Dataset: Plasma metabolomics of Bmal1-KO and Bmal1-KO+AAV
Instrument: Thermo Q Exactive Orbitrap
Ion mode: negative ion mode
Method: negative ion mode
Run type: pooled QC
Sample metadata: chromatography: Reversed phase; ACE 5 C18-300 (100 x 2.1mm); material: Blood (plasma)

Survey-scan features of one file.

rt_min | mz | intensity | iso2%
9.70 | 160.842 | 2.8e4 | -
9.70 | 136.910 | 2.3e4 | -
9.70 | 144.943 | 2.2e4 | -
9.70 | 244.985 | 2.1e4 | -
9.70 | 188.933 | 1.9e4 | -
9.70 | 241.106 | 2.9e4 | -
9.70 | 231.160 | 2.3e4 | -
9.72 | 189.017 | 1.1e5 | -
9.73 | 122.033 | 1.9e4 | -
9.73 | 243.123 | 8.5e4 | -
9.75 | 215.092 | 4.0e4 | -
9.75 | 187.051 | 7.8e4 | -
9.75 | 289.141 | 2.4e4 | -
9.76 | 83.036 | 3.9e4 | -
9.77 | 306.919 | 4.3e4 | -
9.79 | 129.976 | 1.4e5 | -
9.81 | 231.160 | 1.9e4 | -
9.81 | 153.092 | 3.2e4 | -
9.82 | 257.139 | 3.3e4 | -
9.85 | 294.953 | 2.9e4 | -
9.85 | 237.113 | 4.0e4 | -
9.86 | 227.129 | 3.4e4 | -
9.86 | 291.145 | 2.0e4 | -
9.87 | 193.087 | 2.4e4 | -
9.87 | 298.129 | 6.6e4 | -
9.87 | 245.085 | 5.9e4 | 5
9.88 | 167.071 | 2.5e4 | -
9.88 | 162.077 | 2.4e4 | -
9.89 | 362.941 | 3.1e4 | -
9.91 | 384.935 | 8.9e4 | -
9.93 | 238.931 | 4.7e4 | -
9.93 | 259.191 | 2.2e4 | -
9.94 | 171.028 | 2.1e4 | -
9.95 | 155.071 | 3.3e4 | -
9.96 | 378.918 | 5.5e4 | -
9.96 | 226.966 | 8.1e4 | -
9.96 | 452.923 | 6.8e4 | -
9.96 | 93.007 | 3.0e4 | -
9.97 | 213.113 | 1.3e5 | -
9.97 | 520.910 | 4.9e4 | -
9.97 | 245.139 | 2.6e4 | -
10.00 | 257.139 | 4.6e4 | -
10.00 | 223.095 | 1.7e5 | -
10.00 | 291.083 | 3.3e4 | -
10.02 | 255.122 | 4.1e4 | -
10.04 | 96.969 | 4.0e4 | -
10.04 | 193.090 | 3.7e4 | -
10.05 | 446.906 | 3.2e4 | -
10.05 | 185.118 | 2.5e4 | -
10.06 | 316.947 | 1.7e5 | -
10.06 | 185.082 | 1.2e5 | -
10.06 | 588.897 | 3.4e4 | -
10.06 | 225.113 | 2.7e4 | -
10.06 | 374.906 | 2.1e4 | -
10.07 | 514.893 | 3.3e4 | -
10.09 | 182.988 | 5.8e4 | -
10.09 | 227.030 | 3.3e4 | -
10.09 | 239.047 | 2.2e4 | -
10.09 | 213.055 | 6.3e4 | -
10.10 | 146.961 | 1.0e5 | -
10.10 | 241.106 | 4.0e4 | -
10.10 | 183.037 | 3.7e4 | -
10.10 | 480.986 | 2.6e4 | -
10.10 | 435.045 | 2.8e4 | -
10.11 | 345.013 | 8.9e4 | -
10.11 | 412.999 | 4.3e4 | -
10.11 | 267.085 | 6.7e4 | -
10.11 | 178.949 | 5.2e4 | -
10.11 | 360.976 | 1.9e4 | -
10.11 | 605.101 | 5.7e4 | -
10.11 | 151.040 | 4.9e4 | -
10.12 | 537.114 | 1.3e5 | -
10.12 | 150.002 | 6.9e4 | -
10.12 | 527.085 | 2.0e4 | -
10.12 | 321.063 | 1.3e5 | -
10.12 | 468.120 | 6.3e4 | -
10.12 | 338.994 | 6.0e4 | -
10.12 | 632.161 | 2.7e4 | -
10.12 | 200.011 | 2.4e4 | -
10.12 | 372.069 | 2.1e4 | -
10.12 | 231.018 | 1.9e4 | -
10.12 | 367.058 | 9.4e4 | -
10.12 | 225.001 | 4.8e4 | -
10.12 | 463.111 | 4.5e4 | -
10.12 | 225.011 | 3.7e4 | -
10.12 | 701.151 | 2.4e4 | -
10.12 | 447.132 | 2.1e4 | -
10.13 | 441.063 | 1.1e5 | -
10.13 | 240.974 | 7.8e4 | -
10.13 | 96.053 | 6.9e4 | -
10.13 | 363.047 | 5.9e4 | -
10.13 | 139.037 | 5.5e4 | -
10.13 | 374.079 | 5.2e4 | -
10.13 | 509.050 | 4.8e4 | -
10.13 | 278.028 | 7.9e4 | -
10.13 | 163.031 | 4.8e4 | -
10.13 | 201.005 | 1.1e5 | -
10.13 | 255.029 | 3.6e4 | -
10.14 | 203.129 | 5.9e4 | -
10.14 | 90.027 | 4.7e4 | -
